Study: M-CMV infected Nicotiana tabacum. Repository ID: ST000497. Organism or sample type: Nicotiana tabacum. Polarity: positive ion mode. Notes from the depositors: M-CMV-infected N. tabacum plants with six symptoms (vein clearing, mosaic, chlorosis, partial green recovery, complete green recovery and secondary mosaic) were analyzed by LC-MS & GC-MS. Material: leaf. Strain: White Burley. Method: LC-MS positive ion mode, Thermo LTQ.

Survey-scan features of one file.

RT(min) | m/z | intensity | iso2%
2.81 | 374.2 | 1.9e4 | -
2.81 | 353.1 | 2.4e4 | -
2.81 | 123.1 | 1.7e4 | -
2.81 | 570.1 | 1.6e4 | -
2.81 | 492.5 | 1.5e4 | -
2.81 | 438.3 | 1.4e4 | -
2.82 | 214.2 | 2.6e4 | -
2.82 | 424.2 | 2.4e4 | -
2.83 | 411.4 | 3.4e4 | -
2.83 | 375.4 | 3.1e4 | -
2.83 | 473.5 | 2.1e4 | -
2.83 | 432.1 | 1.9e4 | -
2.83 | 309.2 | 1.9e4 | -
2.83 | 175.1 | 1.6e4 | -
2.83 | 310.1 | 1.5e4 | -
2.83 | 80.2 | 1.4e4 | -
2.83 | 452.1 | 1.4e4 | -
2.83 | 617.5 | 1.4e4 | -
2.83 | 258.2 | 1.4e4 | -
2.84 | 174.1 | 3.4e4 | -
2.84 | 496.5 | 2.5e4 | -
2.84 | 271.2 | 2.4e4 | -
2.84 | 317.2 | 2.2e4 | -
2.84 | 235.1 | 1.5e4 | -
2.84 | 245.2 | 4.7e4 | -
2.84 | 398.2 | 1.5e4 | -
2.84 | 231.3 | 1.4e4 | -
2.84 | 191.1 | 1.4e4 | -
2.85 | 252.1 | 5.4e4 | -
2.85 | 257.1 | 5.1e4 | -
2.85 | 332.2 | 1.9e4 | -
2.85 | 469.2 | 1.5e4 | -
2.85 | 420.5 | 1.4e4 | -
2.85 | 318.2 | 1.4e4 | -
2.85 | 298.2 | 1.4e4 | -
2.86 | 340.3 | 4.4e4 | -
2.86 | 341.3 | 2.0e4 | -
2.86 | 171.1 | 4.7e4 | -
2.86 | 420.2 | 3.2e4 | -
2.86 | 339.3 | 3.0e4 | -
